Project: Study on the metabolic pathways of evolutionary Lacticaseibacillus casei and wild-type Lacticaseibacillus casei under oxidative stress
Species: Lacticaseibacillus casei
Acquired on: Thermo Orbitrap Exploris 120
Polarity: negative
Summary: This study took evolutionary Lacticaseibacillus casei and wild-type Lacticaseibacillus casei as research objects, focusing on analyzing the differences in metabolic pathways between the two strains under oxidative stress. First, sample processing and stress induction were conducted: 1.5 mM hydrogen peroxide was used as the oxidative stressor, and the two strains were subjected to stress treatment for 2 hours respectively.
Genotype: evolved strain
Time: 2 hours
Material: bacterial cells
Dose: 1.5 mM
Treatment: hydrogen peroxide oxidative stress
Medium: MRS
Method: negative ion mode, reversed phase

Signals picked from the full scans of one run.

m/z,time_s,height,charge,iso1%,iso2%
677.4765,361,5.4e5,-,-,-
748.5224,361,5.2e5,1,39,-
129.9364,361,4.3e5,-,-,-
98.9392,361,3.3e6,-,-,-
132.9235,361,2.6e6,-,-,-
116.9212,361,1.3e6,1,8,-
163.8974,361,5.5e5,-,-,-
773.5344,361,5.1e5,-,-,-
145.9236,361,3.1e6,-,-,-
87.0087,361,1.3e6,-,-,-
408.0353,361,4.4e5,-,-,-
119.9076,361,4.4e5,-,-,-
446.0090,361,4.3e5,-,-,-
444.0118,361,4.2e5,-,-,-
721.5031,362,9.9e5,-,-,-
182.9887,362,9.8e5,-,-,-
99.9258,362,9.6e5,-,-,-
128.0102,362,5.7e5,-,-,-
716.5248,363,7.8e5,-,-,-
100.9364,363,9.4e5,-,-,-
87.0087,363,1.1e6,-,-,-
436.0665,363,1.0e6,1,23,55
472.0433,363,8.1e5,1,24,99
411.1267,363,5.5e5,1,31,-
537.3284,363,6.2e5,1,34,-
87.0088,365,1.2e6,-,-,-
509.2888,365,8.1e5,-,-,-
347.1714,365,1.9e6,1,20,4
337.1429,365,7.9e5,1,21,37
118.9269,365,1.1e6,-,-,-
426.0310,365,4.5e5,-,-,-
297.1861,366,5.4e5,1,22,-
446.3278,367,4.8e5,1,27,-
356.1867,368,4.9e5,1,25,-
249.1497,368,1.3e6,1,16,-
333.2201,368,6.8e5,-,-,-
98.9394,368,2.8e6,-,-,-
442.2964,368,5.1e5,1,41,-
399.1843,369,2.1e6,1,29,9
367.2466,369,2.0e6,1,22,-
193.8157,369,1.5e6,-,-,-
335.2360,369,1.4e6,1,17,26
116.9213,369,1.0e6,-,-,-
380.2807,369,7.6e5,1,23,-
435.2341,369,7.2e5,1,20,-
412.3432,369,6.4e5,1,21,-
160.8421,369,6.2e5,-,-,-
418.1585,369,5.8e5,1,42,42
447.1898,369,5.4e5,1,31,-
201.8021,369,3.1e6,-,-,-
118.9269,369,1.1e6,-,-,-
460.1008,369,7.7e5,1,22,100
100.9297,370,4.4e5,-,-,-
128.0102,370,5.8e5,-,-,-
162.8390,370,5.4e5,-,-,-
371.2227,371,7.4e5,1,32,-
563.3441,372,1.3e6,1,29,-
337.1873,373,8.8e5,1,20,-
118.9269,374,9.8e5,-,-,-
118.9269,375,9.9e5,-,-,-
145.9237,376,3.1e6,-,-,-
116.9213,377,1.1e6,-,-,-
102.9379,378,4.9e5,-,-,-
98.9392,379,3.2e6,-,-,-
100.9293,379,4.3e5,-,-,-
295.2281,379,8.0e5,1,18,-
102.9379,380,4.7e5,-,-,-
116.9213,381,1.2e6,-,-,-
271.2281,381,7.4e5,1,19,-
102.9320,381,2.0e6,-,-,-
397.1689,381,8.7e5,1,27,-
98.9392,381,3.5e6,-,-,-
75.0088,381,1.1e6,-,-,-
328.1556,381,6.6e5,-,-,-
102.9379,381,4.4e5,-,-,-
100.9360,382,1.2e6,-,-,-
589.4509,383,6.5e5,-,-,-
118.9270,383,1.1e6,-,-,-
370.2024,383,5.6e5,1,31,-
100.9292,384,4.9e5,-,-,-
75.0088,384,9.6e5,-,-,-
87.0088,384,9.6e5,-,-,-
118.9270,384,1.0e6,-,-,-
102.9320,386,1.9e6,1,5,-
75.0088,386,1.0e6,-,-,-
102.9379,387,4.8e5,-,-,-
75.0088,387,1.0e6,-,-,-
297.2438,387,1.0e6,1,20,-
118.9269,388,1.2e6,-,-,-
100.9295,388,5.3e5,-,-,-
128.0103,388,7.1e5,-,-,-
75.0088,389,1.1e6,-,-,-
431.2594,389,4.7e5,1,30,-
132.9235,389,2.6e6,-,-,-
100.9294,389,5.1e5,-,-,-
377.1427,390,7.2e5,1,24,-
100.9296,390,5.9e5,-,-,-
89.0245,390,3.4e6,-,-,-
118.9270,390,1.1e6,-,-,-
305.1976,390,8.8e5,1,26,-
341.1741,390,8.6e5,1,19,37
798.5557,390,5.6e5,-,-,-
353.1742,391,2.3e6,1,21,39
317.1977,391,1.4e6,1,19,-
299.2595,391,5.0e5,-,-,-
89.0245,392,3.4e6,-,-,-
128.0103,392,6.5e5,-,-,-
75.0088,393,9.3e5,-,-,-
118.9270,394,1.1e6,-,-,-
128.0103,394,7.5e5,-,-,-
564.3451,395,9.8e5,1,40,-
742.5399,395,7.3e5,-,-,-
455.2323,395,6.6e5,1,34,-
113.9263,395,6.3e5,-,-,-
445.2039,395,4.3e5,1,34,42
409.2266,395,7.8e5,1,24,-
100.9295,396,5.9e5,-,-,-
100.9367,397,1.4e6,-,-,-
102.9379,398,5.0e5,-,-,-
100.9296,399,6.0e5,-,-,-
118.9269,399,1.1e6,-,-,-
89.0244,399,3.1e6,-,-,-
378.3014,400,2.4e6,1,26,-
75.0088,400,9.6e5,-,-,-
246.9813,400,9.3e5,-,-,-
491.3417,401,2.4e6,-,-,-
100.9297,401,6.2e5,-,-,-
116.9213,401,1.2e6,-,-,-
118.9270,401,1.2e6,-,-,-
132.9003,402,5.1e5,-,-,-
102.9320,402,2.3e6,-,-,-
297.2438,403,5.9e5,1,22,-
527.3184,403,4.6e5,1,43,37
113.9263,403,6.2e5,-,-,-
492.3438,403,9.7e5,-,-,-
100.9302,403,6.6e5,-,-,-
325.2750,404,4.4e5,1,24,-
116.9213,405,1.3e6,1,7,-
102.9320,405,2.4e6,-,-,-
132.9235,405,2.6e6,-,-,-
100.9294,405,6.0e5,-,-,-
102.9379,406,5.8e5,-,-,-
497.2790,407,5.1e5,1,31,-
451.2738,407,6.9e5,1,34,-
102.9320,407,2.5e6,-,-,-
118.9270,407,1.1e6,-,-,-
426.3015,408,2.5e6,1,31,4
116.9218,408,1.1e6,-,-,-
526.2270,408,4.2e5,-,-,-
118.9270,410,1.1e6,-,-,-
89.0244,411,2.8e6,-,-,-
407.2656,411,9.3e5,1,26,-
492.2426,411,6.3e5,1,48,-
128.0103,411,7.6e5,-,-,-
198.8646,412,4.6e5,-,-,-
284.8414,412,1.7e6,1,25,-
102.9379,412,5.7e5,-,-,-
75.0088,413,7.6e5,-,-,-
102.9320,415,3.2e6,-,-,-
89.0244,416,2.6e6,-,-,-
102.9379,416,8.6e5,-,-,-
116.9320,416,6.3e5,-,-,-
169.8341,416,4.5e5,-,-,-
398.1323,416,2.8e6,1,30,31
444.0685,416,7.9e5,-,-,-
800.5713,416,7.5e5,-,-,-
310.8419,416,6.3e5,-,-,-
440.0747,417,2.8e6,1,21,90
102.9378,417,1.1e6,-,-,-
113.9263,417,1.1e6,-,-,-
277.7702,417,5.7e5,-,-,-
83.9309,417,4.3e5,-,-,-
118.9270,417,1.7e6,-,-,-
84.9387,417,9.1e5,-,-,-
165.0194,417,6.7e5,-,-,-
205.8398,417,6.6e5,-,-,-
180.9732,417,6.1e5,-,-,-
207.8369,417,5.4e5,-,-,-
279.7674,417,4.2e5,-,-,-
726.6260,417,2.3e6,1,45,-
99.9258,417,1.8e6,-,-,-
128.9286,417,1.5e6,-,-,-
642.3962,417,8.8e5,1,43,15
710.6309,417,8.8e5,-,-,-
712.6462,417,7.7e5,1,46,-
384.9354,417,6.6e5,-,-,-
603.4882,417,5.4e5,-,-,-
801.5737,417,5.2e5,-,-,-
547.0711,417,4.6e5,1,53,-
702.6171,417,4.6e5,-,-,-
728.6413,418,2.7e6,1,53,16
718.6147,418,2.0e6,1,37,42
716.5969,418,1.5e6,1,53,-
248.9607,418,1.4e6,-,-,-
316.9481,418,1.3e6,-,-,-
377.1638,418,1.2e6,1,24,-
684.6154,418,1.1e6,1,64,-
132.8679,418,1.1e6,-,-,-
740.6415,418,6.7e5,-,-,-
700.6025,418,6.1e5,-,-,-
133.9237,418,5.9e5,-,-,-
744.6279,418,4.7e5,-,-,-
328.9039,418,4.6e5,-,-,-
128.0103,418,9.5e5,-,-,-
137.8920,418,8.2e5,-,-,-
714.6247,418,8.0e5,1,42,-
674.5877,418,6.5e5,1,48,52
754.6572,418,5.4e5,1,57,-
743.6068,418,4.7e5,-,-,-
704.5950,418,4.4e5,-,-,-
742.6559,418,4.2e5,-,-,-
429.1951,418,2.1e6,1,27,7
423.3270,418,1.5e6,1,39,9
132.9003,418,1.2e6,-,-,-
730.6120,418,5.0e5,-,-,-
104.9540,418,4.3e5,-,-,-
135.8949,418,2.5e6,-,-,-
146.9274,418,8.9e5,-,-,-
215.0330,418,5.8e5,-,-,-
799.5581,418,4.6e5,-,-,-
490.1117,418,4.6e5,-,-,-
492.1089,418,4.3e5,-,-,-
102.9569,419,9.8e5,-,-,-
813.6123,419,5.6e5,-,-,-
133.9237,419,4.2e5,-,-,-
418.2449,420,7.4e5,1,29,-
458.0934,420,6.3e5,1,29,75
707.4870,420,6.8e5,-,-,-
421.2451,420,5.7e5,-,-,-
373.1982,421,2.0e6,1,23,-
396.2247,421,6.0e5,-,-,-
409.2446,421,5.8e5,-,-,-
183.9345,421,5.4e5,-,-,-
733.5026,421,4.9e5,-,-,-
720.3760,421,4.8e5,1,74,-
423.2603,421,1.7e6,1,32,10
416.1510,421,6.7e5,-,-,-
94.8093,421,5.5e5,-,-,-
89.0244,422,2.8e6,-,-,-
116.9213,423,1.3e6,-,-,-
174.8873,423,6.0e5,-,-,-
380.1606,425,8.2e5,1,16,-
473.3064,425,1.2e6,1,34,7
222.8409,425,7.2e5,-,-,-
128.0103,425,7.3e5,-,-,-
116.9220,427,1.0e6,-,-,-
100.9294,427,7.5e5,-,-,-
284.8414,428,1.7e6,-,-,-
128.0102,428,6.9e5,-,-,-
351.2540,428,4.1e5,-,-,-
306.8234,429,4.6e5,-,-,-
118.9270,429,1.1e6,-,-,-
709.1632,430,4.6e5,-,-,-
380.3171,430,1.2e6,1,24,-
102.9379,430,6.3e5,-,-,-
285.8415,430,4.2e5,-,-,-
89.0244,431,2.5e6,-,-,-
102.9320,431,2.7e6,-,-,-
102.9379,431,5.2e5,-,-,-
316.9481,432,8.6e5,-,-,-
212.9110,432,4.7e5,-,-,-
342.8727,432,4.4e5,-,-,-
118.9270,432,1.3e6,-,-,-
691.3676,432,4.2e5,1,68,-
184.9161,433,9.6e5,-,-,-
102.9378,433,5.9e5,-,-,-
102.9320,434,2.5e6,-,-,-
256.8465,436,1.7e6,-,-,-
747.5188,437,1.4e6,-,-,-
893.5770,437,1.2e6,-,-,-
102.9320,437,2.5e6,-,-,-
118.9183,438,7.0e5,-,-,-
266.1516,438,6.8e5,-,-,-
835.5351,438,7.7e5,-,-,-
894.5804,438,5.9e5,-,-,-
102.9379,438,5.7e5,-,-,-
396.8914,438,5.0e5,-,-,-
722.5067,438,4.9e5,-,-,-
199.8051,438,4.6e5,-,-,-
197.8081,438,9.6e5,-,-,-
195.8110,438,7.7e5,-,-,-
153.8687,438,6.4e5,-,-,-
354.8286,438,4.8e5,-,-,-
155.8658,438,4.6e5,-,-,-
328.9039,439,7.7e5,-,-,-
234.8201,439,8.3e5,-,-,-
244.8489,439,5.3e5,-,-,-
116.9322,439,4.6e5,-,-,-
867.5614,439,4.4e5,-,-,-
260.9165,439,9.6e5,-,-,-
104.9290,440,1.3e6,-,-,-
75.0088,440,9.1e5,-,-,-
100.9293,440,6.1e5,-,-,-
377.2730,440,1.1e6,-,-,-
286.8413,440,6.7e5,1,16,-
100.9379,440,5.9e5,-,-,-
556.7779,440,5.0e5,-,-,-
408.8472,441,1.1e6,-,-,-
130.9397,441,6.4e5,-,-,-
558.7735,441,6.1e5,1,17,44
150.9346,441,4.7e5,-,-,-
482.7539,441,4.5e5,-,-,-
332.8268,441,1.7e6,1,6,49
330.8310,441,1.7e6,-,-,-
410.8425,441,9.5e5,-,-,-
136.8947,441,8.5e5,-,-,-
298.8654,441,4.1e5,-,-,-
490.7859,441,2.7e6,1,14,51
488.7905,441,2.4e6,1,8,-
344.8510,441,2.3e6,1,10,20
296.8699,441,6.0e5,-,-,-
480.7575,441,6.0e5,-,-,-
494.7792,441,5.6e5,-,-,-
478.7617,441,4.2e5,-,-,-
89.0244,441,2.8e6,-,-,-
104.9291,441,1.8e6,-,-,-
638.7169,441,8.6e5,1,15,72
130.9398,441,7.6e5,-,-,-
440.7850,441,6.8e5,1,23,64
514.7155,441,6.4e5,1,18,101
362.8755,441,6.3e5,-,-,-
636.7216,441,5.7e5,1,21,-
174.8641,442,3.2e6,-,-,-
366.7845,442,1.7e6,1,14,76
148.9391,442,1.2e6,-,-,-
337.8625,442,6.2e5,-,-,-
189.9317,442,5.8e5,-,-,-
175.8643,442,4.2e5,-,-,-
220.8492,442,8.6e5,-,-,-
90.9336,442,5.4e5,-,-,-
98.9392,442,2.9e6,-,-,-
176.8594,443,1.2e6,-,-,-
731.9006,443,1.1e6,2,55,-
231.9319,443,2.0e6,-,-,-
923.5066,443,1.7e6,1,42,17
709.3282,443,8.2e5,2,61,-
717.3817,443,5.3e5,2,56,-
210.8212,443,5.0e5,-,-,-
187.9421,443,5.0e5,-,-,-
466.7100,443,4.6e5,-,-,-
118.9270,443,2.9e6,-,-,-
318.7791,443,1.2e6,1,29,44
297.1533,443,5.5e5,-,-,-
274.7894,443,5.5e5,1,21,33
711.4010,443,5.4e5,2,71,-
189.8511,443,5.2e5,-,-,-
100.9379,443,4.2e5,-,-,-
731.3990,443,1.3e6,1,47,6
118.9328,443,9.2e5,-,-,-
87.0088,444,1.1e6,-,-,-
322.8871,444,1.2e6,-,-,-
324.8824,444,5.1e5,-,-,-
146.9614,445,8.4e5,-,-,-
348.8118,445,7.0e5,1,20,38
219.8524,445,4.2e5,-,-,-
304.9143,445,1.2e6,-,-,-
200.8812,445,5.5e5,-,-,-
330.8397,445,5.4e5,-,-,-
164.9274,445,7.3e5,-,-,-
247.8866,445,5.4e5,1,15,-
191.9465,445,4.9e5,-,-,-
300.8065,445,8.2e5,1,27,-
205.8399,445,6.7e5,-,-,-
172.8305,446,8.9e5,-,-,-
236.8579,446,6.6e5,-,-,-
207.8370,446,6.1e5,-,-,-
170.8335,446,1.6e6,-,-,-
318.8171,446,1.5e6,1,29,-
118.9328,446,1.3e6,-,-,-
168.8364,446,8.6e5,-,-,-
155.8658,446,8.3e5,-,-,-
257.8568,446,7.8e5,-,-,-
153.8687,447,1.2e6,-,-,-
132.9235,447,1.1e6,-,-,-
255.7912,447,7.9e5,-,-,-
290.8539,447,4.2e5,-,-,-
75.0088,447,1.9e6,-,-,-
135.8949,447,1.1e6,1,8,37
208.8251,447,9.4e5,-,-,-
390.7473,447,6.3e5,1,35,-
308.7505,447,5.4e5,-,-,-
277.7704,447,2.2e6,1,15,90
295.7366,447,3.5e6,1,14,-
136.8918,447,2.9e6,-,-,-
341.7188,447,1.9e6,-,-,-
241.7936,447,1.0e6,-,-,-
129.0195,447,9.8e5,-,-,-
281.7645,447,7.4e5,-,-,-
88.0041,447,6.9e5,-,-,-
301.7276,447,5.3e5,-,-,-
132.9003,447,5.2e5,-,-,-
169.8341,447,4.5e5,-,-,-
218.8532,448,2.6e6,1,6,-
75.0088,448,2.1e6,-,-,-
199.8512,448,1.6e6,1,22,-
101.0245,448,1.4e6,-,-,-
253.7941,448,1.1e6,1,25,-
96.9697,448,9.4e5,-,-,-
343.7158,448,1.4e6,1,23,19
161.9137,448,7.3e5,-,-,-
